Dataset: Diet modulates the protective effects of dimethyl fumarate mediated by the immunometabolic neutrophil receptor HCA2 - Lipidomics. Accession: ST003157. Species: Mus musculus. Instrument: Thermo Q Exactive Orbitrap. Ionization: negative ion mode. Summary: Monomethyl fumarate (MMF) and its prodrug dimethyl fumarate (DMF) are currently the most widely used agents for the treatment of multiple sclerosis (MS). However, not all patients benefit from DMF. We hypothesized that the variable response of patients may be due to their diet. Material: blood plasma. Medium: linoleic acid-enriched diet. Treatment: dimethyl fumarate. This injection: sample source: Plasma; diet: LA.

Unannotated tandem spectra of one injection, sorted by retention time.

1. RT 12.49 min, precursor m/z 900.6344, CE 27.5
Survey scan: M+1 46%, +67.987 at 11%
75.096 82
89.025 999
91.972 73
91.977 234
112.987 330
159.154 79
220.181 82
457.009 97

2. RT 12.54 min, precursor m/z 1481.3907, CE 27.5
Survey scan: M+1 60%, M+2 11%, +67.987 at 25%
113.026 94
154.052 74
158.047 240
218.068 82
262.093 99
306.083 999
646.614 82
970.725 87
1173.799 181
1174.803 83

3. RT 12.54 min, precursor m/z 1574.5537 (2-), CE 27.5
283.264 285
305.249 999
306.084 323
714.341 139
796.589 461
797.590 201
1480.887 736
1481.894 771
1482.890 225
2444.798 177

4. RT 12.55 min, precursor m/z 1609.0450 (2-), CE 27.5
306.082 326
479.067 174
506.769 270
506.835 332
529.067 188
589.021 177
708.876 192
871.654 221
1480.906 999
1481.894 607

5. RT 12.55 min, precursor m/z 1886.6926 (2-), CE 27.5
306.083 304
346.235 109
401.612 96
506.920 230
1207.921 150
1480.888 999
1481.908 553
1618.353 147
2238.562 139
3215.073 149

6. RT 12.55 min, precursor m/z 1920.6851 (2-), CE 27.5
303.168 75
306.083 239
579.984 103
617.292 91
1035.600 104
1173.807 168
1174.829 112
1480.886 999
1481.902 710
1482.899 237

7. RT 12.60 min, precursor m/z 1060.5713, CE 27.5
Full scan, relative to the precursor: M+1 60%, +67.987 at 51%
91.977 493
98.040 50
112.987 999
180.975 75
333.303 61
521.018 72
549.278 58
599.892 55
619.315 63
634.938 58

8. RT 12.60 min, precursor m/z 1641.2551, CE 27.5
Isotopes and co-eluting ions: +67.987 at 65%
168.044 67
211.167 68
305.249 75
335.002 64
355.826 73
397.387 62
462.712 65
745.686 87
769.624 999
1583.177 91

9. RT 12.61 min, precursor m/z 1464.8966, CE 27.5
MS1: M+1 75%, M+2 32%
118.006 321
136.973 381
267.914 374
290.088 999
478.317 411
510.443 410
901.977 413
902.757 485
1071.866 544
1378.322 477

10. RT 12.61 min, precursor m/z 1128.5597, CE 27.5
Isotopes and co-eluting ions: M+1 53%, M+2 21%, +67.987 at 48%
91.974 673
94.986 120
112.987 999
127.053 124
132.825 131
235.279 139
434.908 150
573.492 184
944.318 158
1084.310 165

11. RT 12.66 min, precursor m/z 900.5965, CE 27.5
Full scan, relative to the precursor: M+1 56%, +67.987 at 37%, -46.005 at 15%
89.025 93
91.975 142
112.987 999
137.010 28
396.082 27

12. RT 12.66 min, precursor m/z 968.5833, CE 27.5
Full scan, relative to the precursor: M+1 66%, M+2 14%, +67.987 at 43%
91.976 445
112.987 999
391.971 58
620.520 59

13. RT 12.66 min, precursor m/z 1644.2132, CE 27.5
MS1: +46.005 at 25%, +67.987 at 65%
281.249 827
283.265 450
305.249 999
309.281 392
653.915 219
749.672 229
772.583 382
793.575 222
796.579 252
1120.299 234

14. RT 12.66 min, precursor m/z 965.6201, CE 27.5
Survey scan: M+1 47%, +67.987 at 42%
91.972 236
91.978 327
97.979 105
112.987 999
217.869 108
396.182 112
458.244 120
769.619 183
790.945 123
891.172 135

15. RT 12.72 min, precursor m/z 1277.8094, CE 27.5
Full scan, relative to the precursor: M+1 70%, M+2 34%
91.971 295
91.978 723
137.129 208
158.046 231
183.061 184
187.063 176
261.061 183
306.082 999
415.143 194
786.629 229

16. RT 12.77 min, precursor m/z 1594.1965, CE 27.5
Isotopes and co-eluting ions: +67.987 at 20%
255.233 580
281.249 999
283.264 710
508.340 73
533.643 62
565.889 61
744.618 145
745.601 67
746.567 393
772.588 359

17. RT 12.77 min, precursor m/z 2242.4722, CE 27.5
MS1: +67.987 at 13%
213.396 39
306.083 466
944.695 61
1147.781 135
1454.877 999
1455.878 432
1614.033 77
1782.118 82
1904.095 72
1991.398 64

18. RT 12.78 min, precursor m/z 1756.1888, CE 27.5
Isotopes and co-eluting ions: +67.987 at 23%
121.298 332
121.344 347
128.983 427
135.061 385
245.780 448
281.249 999
283.375 513
1270.383 868
1544.406 988
1654.454 776

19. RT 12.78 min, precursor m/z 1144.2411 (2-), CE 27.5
184.453 424
203.432 396
251.684 430
281.250 999
652.283 560
689.858 524
845.059 560
1010.642 648

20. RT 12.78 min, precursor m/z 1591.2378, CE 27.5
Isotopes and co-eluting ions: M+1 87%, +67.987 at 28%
168.044 60
239.019 48
249.243 52
281.248 129
322.386 53
423.912 57
450.116 55
671.966 57
743.608 999
1103.250 73

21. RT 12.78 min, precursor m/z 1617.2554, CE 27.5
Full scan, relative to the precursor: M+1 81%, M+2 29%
168.044 103
295.452 62
344.452 63
426.798 75
501.219 68
743.594 92
769.623 999
876.747 79
930.953 83
1011.651 92

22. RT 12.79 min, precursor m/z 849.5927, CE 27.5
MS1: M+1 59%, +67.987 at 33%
61.988 999
80.921 43
91.977 186
194.819 60
281.249 166
282.251 100
283.254 57
417.763 52
533.855 57

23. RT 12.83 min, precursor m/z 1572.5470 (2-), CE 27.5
1063.285 465
1117.368 509
1359.167 456
1406.808 475
1454.862 873
1455.882 999
1490.769 518
1814.868 518
2522.557 585
2725.732 605

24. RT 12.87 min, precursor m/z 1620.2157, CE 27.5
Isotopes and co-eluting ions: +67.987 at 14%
168.044 17
224.070 15
281.249 999
282.252 234
283.264 333
284.268 77
508.342 61
509.343 21
772.587 248
773.590 225

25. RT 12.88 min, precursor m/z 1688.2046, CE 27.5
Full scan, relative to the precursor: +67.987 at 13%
281.249 999
282.251 248
283.265 500
612.172 165
665.813 177
756.608 213
769.741 154
772.582 204
773.585 346
997.764 210

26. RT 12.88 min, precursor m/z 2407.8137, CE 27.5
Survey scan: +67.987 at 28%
168.044 18
224.070 12
281.249 999
282.252 71
283.264 311
284.268 24
490.329 11
508.341 72
772.588 521
773.591 94

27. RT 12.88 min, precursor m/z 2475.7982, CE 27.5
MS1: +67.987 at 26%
281.248 999
283.263 237
545.153 124
546.023 139
581.433 123
768.466 126
772.592 619
932.433 149
965.335 129
2255.756 192

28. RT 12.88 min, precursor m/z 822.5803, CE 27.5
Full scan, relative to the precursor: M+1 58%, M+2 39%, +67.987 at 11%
80.107 20
91.975 193
249.293 22
281.218 47
281.249 999
283.264 293
508.339 47
545.216 22
579.522 24
772.591 43

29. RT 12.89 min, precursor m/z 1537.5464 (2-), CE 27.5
281.250 858
283.265 494
306.081 212
772.586 695
900.199 255
921.186 204
1315.879 274
1454.868 999
1455.868 735
1532.046 246

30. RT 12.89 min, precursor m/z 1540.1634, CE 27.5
150.674 88
162.939 102
240.771 91
285.163 107
303.234 999
466.331 173
633.871 121
671.662 119
752.558 310
984.349 105

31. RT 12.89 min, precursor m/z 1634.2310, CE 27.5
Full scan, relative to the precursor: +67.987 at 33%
166.646 92
265.347 111
281.249 999
283.265 270
326.370 113
331.575 100
393.462 127
525.788 112
768.871 152
772.587 279

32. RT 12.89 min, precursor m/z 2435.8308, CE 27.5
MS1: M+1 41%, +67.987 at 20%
281.249 999
282.252 243
283.263 222
528.240 136
750.776 153
772.589 165
773.585 292
795.636 177
796.650 436
797.652 327

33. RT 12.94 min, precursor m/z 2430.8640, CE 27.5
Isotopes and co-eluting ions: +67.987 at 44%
168.044 82
281.248 269
283.265 83
298.516 38
354.327 39
772.588 92
795.640 999
796.645 211
841.350 43
911.091 48

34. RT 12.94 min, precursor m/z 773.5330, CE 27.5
91.973 14
91.979 12
168.044 42
224.070 26
281.249 999
282.252 716
283.264 340
284.268 244
508.341 16
509.343 34

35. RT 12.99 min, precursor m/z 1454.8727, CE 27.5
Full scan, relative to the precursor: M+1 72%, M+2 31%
138.037 243
146.101 255
306.084 999
392.683 331
1102.419 315
1454.869 670

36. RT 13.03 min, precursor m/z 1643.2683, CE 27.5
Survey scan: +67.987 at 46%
168.044 93
197.971 21
261.336 20
281.248 109
357.776 22
544.409 26
772.081 25
772.593 28
795.640 999
1094.134 26

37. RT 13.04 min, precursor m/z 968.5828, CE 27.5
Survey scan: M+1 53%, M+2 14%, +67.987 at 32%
91.978 65
112.987 999
180.974 22
182.897 16
189.808 17
281.248 33
288.098 21
572.455 20
765.316 30
926.668 24

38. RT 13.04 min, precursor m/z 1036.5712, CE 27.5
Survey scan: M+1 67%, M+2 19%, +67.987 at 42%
74.044 31
91.975 359
101.138 35
112.987 999
144.171 39
180.974 66
849.733 46
854.535 42
872.679 39
904.994 43

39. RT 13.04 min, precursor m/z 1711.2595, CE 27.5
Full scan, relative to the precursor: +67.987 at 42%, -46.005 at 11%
145.338 169
156.902 189
281.247 297
769.990 339
795.641 999
796.639 617
1339.709 404

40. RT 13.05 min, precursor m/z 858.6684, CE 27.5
78.959 81
91.971 119
91.978 344
168.044 137
279.232 227
281.249 966
283.264 331
307.264 999
309.280 675
798.639 293

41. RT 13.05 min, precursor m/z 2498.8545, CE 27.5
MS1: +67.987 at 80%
456.847 511
619.439 502
666.789 494
795.647 999
992.542 541
1040.681 531
1192.977 530
1475.449 647
1865.617 579
2144.470 664

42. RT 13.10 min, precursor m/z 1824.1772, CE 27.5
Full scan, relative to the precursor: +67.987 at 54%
154.720 542
180.975 847
195.656 602
356.305 771
410.184 778
458.884 679
532.623 747
1176.992 999

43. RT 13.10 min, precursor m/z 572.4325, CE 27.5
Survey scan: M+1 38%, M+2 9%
91.973 193
91.980 66
92.868 30
214.107 32
233.153 41
288.037 35
361.372 31
572.433 999

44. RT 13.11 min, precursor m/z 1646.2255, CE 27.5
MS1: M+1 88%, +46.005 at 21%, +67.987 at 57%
281.248 999
283.264 660
307.265 819
442.316 231
544.173 236
772.591 342
796.635 499
797.644 325
798.626 292
1392.080 265

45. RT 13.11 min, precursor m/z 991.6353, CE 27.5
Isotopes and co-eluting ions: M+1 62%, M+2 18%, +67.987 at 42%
91.973 237
91.978 194
112.987 999
144.001 104
151.180 102
163.917 106
163.950 112
223.275 104
795.632 151

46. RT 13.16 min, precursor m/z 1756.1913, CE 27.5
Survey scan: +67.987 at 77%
162.341 544
163.930 494
184.692 663
201.351 509
566.732 831
635.815 975
867.393 879
1339.456 967
1466.272 999

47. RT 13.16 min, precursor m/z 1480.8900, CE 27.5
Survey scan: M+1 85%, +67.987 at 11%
262.095 180
306.083 818
325.825 178
485.022 185
554.825 190
695.179 186
1173.801 281
1480.899 999

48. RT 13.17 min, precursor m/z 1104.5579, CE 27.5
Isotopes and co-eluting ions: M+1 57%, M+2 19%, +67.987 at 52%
91.976 485
97.028 50
112.987 999
124.106 57
180.974 130
248.960 118
302.306 57
332.000 58
473.203 60
643.941 55

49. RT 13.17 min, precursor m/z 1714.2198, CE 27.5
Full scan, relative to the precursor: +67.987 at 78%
134.656 442
208.363 568
380.858 661
435.001 794
543.537 746
1230.941 999

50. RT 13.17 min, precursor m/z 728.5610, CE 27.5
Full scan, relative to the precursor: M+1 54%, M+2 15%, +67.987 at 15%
50.901 31
70.086 32
91.977 91
184.153 37
189.991 40
194.863 36
279.233 999
334.899 38
373.304 38
466.333 52

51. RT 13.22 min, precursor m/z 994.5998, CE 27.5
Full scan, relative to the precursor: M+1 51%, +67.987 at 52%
91.972 87
91.978 69
93.011 37
112.987 999
361.247 48
539.129 46
804.986 57
902.362 45

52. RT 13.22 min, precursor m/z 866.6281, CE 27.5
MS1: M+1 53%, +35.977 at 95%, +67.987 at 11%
74.027 93
91.977 639
92.954 120
153.914 111
285.259 233
329.248 999
476.348 116
494.360 282
693.125 111
753.140 100

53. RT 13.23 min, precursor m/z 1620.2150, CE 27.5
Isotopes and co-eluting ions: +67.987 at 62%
114.148 64
144.180 102
233.244 112
281.249 999
283.264 268
709.785 144
772.592 441
1259.992 157
1519.176 143

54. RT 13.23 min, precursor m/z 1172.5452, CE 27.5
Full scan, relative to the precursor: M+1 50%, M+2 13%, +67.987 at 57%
91.971 310
91.978 659
102.890 131
112.987 999
180.975 179
1140.887 160

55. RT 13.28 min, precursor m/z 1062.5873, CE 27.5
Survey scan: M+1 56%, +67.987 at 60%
91.971 97
91.978 344
112.987 999
180.974 87

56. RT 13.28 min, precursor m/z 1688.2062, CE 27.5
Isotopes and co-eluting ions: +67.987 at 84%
140.624 465
146.618 461
152.896 574
221.250 683
240.015 640
266.522 618
294.626 598
1221.773 999
1231.777 912
1328.324 865

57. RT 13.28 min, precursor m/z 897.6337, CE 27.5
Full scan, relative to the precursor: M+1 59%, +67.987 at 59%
85.004 79
91.977 249
96.905 72
112.987 999
351.704 62
769.625 141
816.405 67

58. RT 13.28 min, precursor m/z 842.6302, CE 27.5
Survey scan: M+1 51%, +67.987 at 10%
79.073 58
91.973 285
97.903 54
142.074 62
213.113 71
305.249 498
333.281 999
468.064 65
494.360 69
782.605 68

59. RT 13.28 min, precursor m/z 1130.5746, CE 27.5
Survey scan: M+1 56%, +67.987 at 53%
91.974 421
112.987 999
170.142 84
178.118 91
180.974 171
386.296 108
508.783 100
517.475 98
581.287 107
649.101 93

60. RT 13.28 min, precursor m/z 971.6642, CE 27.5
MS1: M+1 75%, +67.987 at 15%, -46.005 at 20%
91.973 995
113.026 999
396.966 255
417.413 274
645.959 295
773.588 295

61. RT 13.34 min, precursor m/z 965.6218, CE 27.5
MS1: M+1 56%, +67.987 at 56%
91.973 290
91.979 261
112.987 999
164.862 116
229.844 117
400.735 130
542.792 127
722.603 129
769.628 162

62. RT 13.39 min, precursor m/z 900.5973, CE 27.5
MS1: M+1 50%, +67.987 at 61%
64.012 29
87.031 31
91.973 113
91.979 51
112.987 999
683.074 41

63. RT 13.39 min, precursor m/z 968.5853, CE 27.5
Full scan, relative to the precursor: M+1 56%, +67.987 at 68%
91.978 114
112.987 999
181.914 45
188.987 38
463.211 48
739.307 45
779.999 53

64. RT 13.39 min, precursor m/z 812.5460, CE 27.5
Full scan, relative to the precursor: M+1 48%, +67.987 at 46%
91.976 195
281.249 999
283.265 343
477.965 54

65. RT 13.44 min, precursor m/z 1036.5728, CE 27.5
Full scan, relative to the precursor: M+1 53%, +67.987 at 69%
78.040 70
91.971 135
91.978 205
112.987 999
180.974 76
285.230 75
288.716 85
458.523 84
462.899 87
675.346 88

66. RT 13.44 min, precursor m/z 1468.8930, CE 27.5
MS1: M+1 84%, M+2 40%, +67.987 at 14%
158.047 184
306.084 999
824.571 135
915.014 142
1161.799 318
1364.585 135
1468.886 919

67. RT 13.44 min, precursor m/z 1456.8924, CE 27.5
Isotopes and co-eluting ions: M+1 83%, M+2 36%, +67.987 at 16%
177.975 200
235.894 211
306.084 999
910.467 235
1216.163 246
1456.871 552

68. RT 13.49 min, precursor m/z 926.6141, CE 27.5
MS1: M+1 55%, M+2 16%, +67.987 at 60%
91.976 236
112.987 999
123.888 47
327.254 48
345.276 51

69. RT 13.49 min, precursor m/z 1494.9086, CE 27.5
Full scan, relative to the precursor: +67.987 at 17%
158.047 366
306.082 999
603.938 382
1494.896 852

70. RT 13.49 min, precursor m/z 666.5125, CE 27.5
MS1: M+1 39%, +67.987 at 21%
72.912 75
91.978 249
152.997 471
241.217 999
287.131 78
288.292 232
377.209 138
525.617 87
544.402 87
586.332 77

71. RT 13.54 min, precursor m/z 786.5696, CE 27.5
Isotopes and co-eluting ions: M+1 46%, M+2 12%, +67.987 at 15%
91.978 113
96.938 40
281.249 999
281.278 66
284.806 39
322.892 44
367.234 39
529.829 50
568.513 45
654.838 49

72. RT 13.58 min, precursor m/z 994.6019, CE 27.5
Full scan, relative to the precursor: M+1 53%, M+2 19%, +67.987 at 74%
69.094 48
91.976 230
96.135 45
112.987 999
327.816 45

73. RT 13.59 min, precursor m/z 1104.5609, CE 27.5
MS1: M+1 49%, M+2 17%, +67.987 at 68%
87.993 103
91.977 493
112.987 999
153.199 110
163.081 105
177.096 100
352.409 110
1013.494 125
1090.954 119

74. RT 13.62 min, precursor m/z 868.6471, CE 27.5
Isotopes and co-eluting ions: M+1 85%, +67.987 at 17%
91.975 294
130.175 150
147.057 146
161.933 146
176.091 133
250.733 136
359.296 999
385.937 144
407.656 135
514.428 144

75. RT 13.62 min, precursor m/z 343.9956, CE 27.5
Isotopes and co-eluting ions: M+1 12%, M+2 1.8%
91.975 454
249.905 332
256.016 561
296.114 300
300.007 999
343.998 667

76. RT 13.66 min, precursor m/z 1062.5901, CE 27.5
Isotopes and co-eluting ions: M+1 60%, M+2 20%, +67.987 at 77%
91.977 197
112.987 999
196.153 60
378.132 57
531.367 61
741.557 68
751.767 78

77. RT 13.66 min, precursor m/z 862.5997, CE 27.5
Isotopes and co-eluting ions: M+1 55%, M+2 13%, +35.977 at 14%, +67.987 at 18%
86.099 254
91.976 999
153.896 249
239.103 277
283.244 617
303.233 599
327.235 641
449.224 242
523.237 217
740.594 264

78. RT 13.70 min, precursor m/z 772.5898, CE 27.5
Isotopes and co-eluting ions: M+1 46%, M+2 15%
91.973 163
91.979 130
139.127 78
186.900 72
267.887 66
281.249 999
283.264 342
730.948 71
736.282 66
753.307 69

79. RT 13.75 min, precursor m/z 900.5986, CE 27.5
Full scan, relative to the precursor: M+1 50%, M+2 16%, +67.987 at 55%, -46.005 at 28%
91.977 354
112.987 999
126.086 82
209.857 96
238.254 92
568.112 141

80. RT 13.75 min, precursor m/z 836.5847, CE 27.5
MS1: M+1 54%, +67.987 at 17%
58.023 42
91.974 187
259.244 90
303.233 999
392.153 53
473.445 56
525.353 50
550.356 58
753.240 51
833.703 52

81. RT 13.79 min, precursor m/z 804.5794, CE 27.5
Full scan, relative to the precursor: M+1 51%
91.974 535
106.920 132
152.879 125
255.234 372
281.249 999
402.438 136
412.108 155
509.977 126
562.946 129
592.631 125

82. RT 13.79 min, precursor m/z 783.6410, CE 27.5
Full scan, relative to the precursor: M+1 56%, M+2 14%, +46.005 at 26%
78.959 322
87.075 68
91.971 85
91.977 270
168.044 999
642.661 53
753.012 79
783.639 979

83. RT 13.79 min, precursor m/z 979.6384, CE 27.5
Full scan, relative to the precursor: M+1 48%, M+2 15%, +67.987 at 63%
81.038 50
91.123 49
91.974 264
112.987 999
380.740 55
712.666 58
783.635 170

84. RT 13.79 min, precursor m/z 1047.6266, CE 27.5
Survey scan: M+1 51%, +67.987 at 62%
91.975 462
112.987 999
130.130 76
180.974 93
262.103 87
453.679 81
466.458 89
531.515 91
686.605 80
1003.317 96

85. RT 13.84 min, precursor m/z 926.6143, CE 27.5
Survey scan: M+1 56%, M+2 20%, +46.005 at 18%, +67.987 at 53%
91.977 265
112.987 999
429.700 78
485.365 84
622.004 86
672.393 111
779.906 93

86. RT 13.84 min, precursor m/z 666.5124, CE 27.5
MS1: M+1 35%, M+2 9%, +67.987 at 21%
78.960 116
91.973 349
91.979 202
152.997 452
241.218 999
288.293 303
377.210 121
395.222 109
455.357 88
460.352 69

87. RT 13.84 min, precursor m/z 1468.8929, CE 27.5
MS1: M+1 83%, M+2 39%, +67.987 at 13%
101.026 130
113.026 104
116.036 74
158.047 228
262.093 110
306.083 999
634.613 90
958.720 129
1161.800 294
1468.889 844

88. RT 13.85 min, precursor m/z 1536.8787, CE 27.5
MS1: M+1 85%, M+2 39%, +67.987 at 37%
119.036 63
158.047 141
218.068 61
306.083 742
328.066 372
634.612 84
958.714 76
1161.804 311
1468.889 999
1469.894 83

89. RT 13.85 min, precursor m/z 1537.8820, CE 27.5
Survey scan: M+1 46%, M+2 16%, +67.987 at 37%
158.047 104
306.083 689
307.087 122
328.066 324
959.718 90
1162.800 205
1230.420 65
1445.432 71
1468.878 239
1469.889 999

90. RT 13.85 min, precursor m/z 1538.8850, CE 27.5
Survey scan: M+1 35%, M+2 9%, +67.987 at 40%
147.185 147
147.542 147
158.047 184
218.067 181
306.082 769
307.087 322
328.065 322
1163.807 198
1469.883 212
1470.880 999

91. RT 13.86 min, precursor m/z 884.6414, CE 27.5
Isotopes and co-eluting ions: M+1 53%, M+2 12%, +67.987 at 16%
91.974 532
209.769 151
279.234 171
283.263 534
311.293 137
333.280 999
361.309 154
501.954 140
729.134 145
790.111 142

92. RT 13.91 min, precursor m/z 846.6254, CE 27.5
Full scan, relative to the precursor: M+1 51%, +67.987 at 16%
91.974 328
168.044 172
173.824 98
281.249 999
283.266 248
295.265 468
297.280 285
309.279 192
331.264 229
786.649 236

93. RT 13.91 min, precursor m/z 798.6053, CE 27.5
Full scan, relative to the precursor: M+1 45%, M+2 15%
91.972 209
91.978 410
279.231 468
283.266 233
307.265 999
311.297 381
472.374 150
519.513 158
585.243 162

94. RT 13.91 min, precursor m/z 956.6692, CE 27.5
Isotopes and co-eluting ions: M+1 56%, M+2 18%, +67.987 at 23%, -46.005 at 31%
89.025 150
91.975 889
112.987 999
303.072 106
327.948 121
346.942 113
436.381 181
674.102 117
701.711 117
842.678 149

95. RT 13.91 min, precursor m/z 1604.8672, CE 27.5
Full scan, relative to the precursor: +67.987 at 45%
135.895 93
150.238 92
218.065 157
306.084 450
328.065 394
1161.802 427
1468.885 999

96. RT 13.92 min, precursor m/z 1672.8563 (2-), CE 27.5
328.064 236
328.267 173
393.302 177
418.052 185
572.067 187
929.253 240
1161.799 257
1468.878 999
1490.880 278

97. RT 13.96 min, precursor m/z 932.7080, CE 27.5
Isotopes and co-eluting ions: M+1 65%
89.025 747
91.972 999
91.978 574
102.108 454
415.997 432
436.381 535
567.885 396
755.163 449
873.333 487

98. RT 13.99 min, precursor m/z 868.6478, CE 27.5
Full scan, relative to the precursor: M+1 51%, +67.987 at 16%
91.976 138
214.921 80
331.265 999
339.061 98
494.360 135
808.627 98

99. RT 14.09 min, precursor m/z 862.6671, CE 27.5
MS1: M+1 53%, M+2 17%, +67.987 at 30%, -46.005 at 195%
71.014 387
89.026 902
91.978 989
101.026 609
119.037 405
198.786 353
410.366 999
458.743 320
664.448 360
806.282 348

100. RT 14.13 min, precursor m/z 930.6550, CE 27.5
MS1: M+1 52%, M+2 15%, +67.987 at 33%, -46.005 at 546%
89.025 450
91.973 948
91.979 391
112.987 999
120.091 264
604.387 310
650.359 304
861.099 322

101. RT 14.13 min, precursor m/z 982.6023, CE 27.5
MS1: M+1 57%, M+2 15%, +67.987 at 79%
91.976 480
109.143 101
112.987 999
239.901 108
331.268 121
404.434 111
407.977 101
486.106 117
513.909 110
737.746 116

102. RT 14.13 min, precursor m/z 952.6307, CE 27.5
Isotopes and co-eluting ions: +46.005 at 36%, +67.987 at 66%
77.063 156
91.973 482
112.987 999
129.014 159
168.803 166
208.078 167
402.982 136

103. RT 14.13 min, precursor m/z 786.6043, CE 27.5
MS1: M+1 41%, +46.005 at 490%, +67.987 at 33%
91.973 185
91.979 105
107.065 72
142.970 75
169.795 69
281.249 999
295.264 157
297.280 307
631.293 80
764.863 94

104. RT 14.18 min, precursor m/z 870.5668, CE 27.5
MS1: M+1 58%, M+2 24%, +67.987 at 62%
91.972 287
91.978 569
168.044 235
283.243 880
305.247 286
327.233 999
350.053 228
413.196 205
492.350 390
810.661 512

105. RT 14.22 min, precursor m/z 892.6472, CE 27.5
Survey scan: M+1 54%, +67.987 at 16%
91.974 587
239.286 176
270.163 205
283.243 910
303.232 305
327.234 999
442.487 202
522.389 565
832.619 368

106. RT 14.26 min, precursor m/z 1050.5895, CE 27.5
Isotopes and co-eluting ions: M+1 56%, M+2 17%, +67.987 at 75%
91.976 708
112.987 999
131.980 129
154.052 110
230.290 149
412.078 127
415.681 127
450.315 145
619.698 129
745.782 193

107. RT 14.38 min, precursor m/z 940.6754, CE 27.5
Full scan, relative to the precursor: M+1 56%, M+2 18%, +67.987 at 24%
91.975 491
112.987 999
126.065 105
316.089 128
386.460 108
427.863 106
431.037 104
506.800 107
587.856 114
587.963 111

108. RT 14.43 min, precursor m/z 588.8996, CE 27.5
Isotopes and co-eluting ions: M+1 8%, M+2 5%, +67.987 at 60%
86.981 187
88.031 179
91.976 999
187.156 223
575.992 191

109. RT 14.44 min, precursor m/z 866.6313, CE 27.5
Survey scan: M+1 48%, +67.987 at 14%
87.951 80
91.976 156
186.825 100
268.325 98
303.233 999
674.365 102

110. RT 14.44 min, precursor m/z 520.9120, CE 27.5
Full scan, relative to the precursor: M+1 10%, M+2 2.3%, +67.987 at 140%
91.973 999
91.978 467
112.987 849
124.107 437
170.796 406
180.924 403
247.148 431

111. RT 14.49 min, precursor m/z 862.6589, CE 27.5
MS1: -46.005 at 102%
91.973 999
91.979 828
329.249 792
559.672 453
742.397 466

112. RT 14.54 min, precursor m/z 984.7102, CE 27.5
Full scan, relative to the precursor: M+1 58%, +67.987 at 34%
91.975 354
183.212 69
241.098 70
269.947 68
283.265 441
303.233 999
307.163 71
331.266 80
824.655 81
971.105 80

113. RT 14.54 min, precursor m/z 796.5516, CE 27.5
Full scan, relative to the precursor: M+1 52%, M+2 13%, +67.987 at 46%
91.971 55
91.977 113
95.960 30
281.218 53
281.249 999
318.043 31
333.280 82
446.304 34
464.315 101
728.558 65

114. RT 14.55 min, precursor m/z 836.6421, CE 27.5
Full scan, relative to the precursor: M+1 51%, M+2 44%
63.225 191
64.507 176
85.713 225
91.977 999
127.104 256
149.775 225
173.524 196
291.434 215

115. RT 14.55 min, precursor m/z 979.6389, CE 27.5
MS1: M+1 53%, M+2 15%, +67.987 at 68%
91.974 308
112.987 999
419.895 92
468.735 104
497.706 81
560.866 83

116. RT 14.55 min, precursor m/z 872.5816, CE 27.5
91.974 808
91.980 238
186.178 162
248.852 156
279.237 153
283.245 328
303.233 999
307.265 447
327.234 675
545.855 177

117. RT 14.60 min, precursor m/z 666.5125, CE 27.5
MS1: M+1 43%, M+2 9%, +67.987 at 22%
78.960 153
91.973 105
91.978 118
152.997 454
241.218 999
288.293 364
290.950 75
377.210 209
485.669 73
566.116 72

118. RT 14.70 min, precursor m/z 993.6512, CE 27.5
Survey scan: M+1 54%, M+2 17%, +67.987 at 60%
91.975 51
112.987 999
168.044 23
180.974 41
797.655 205
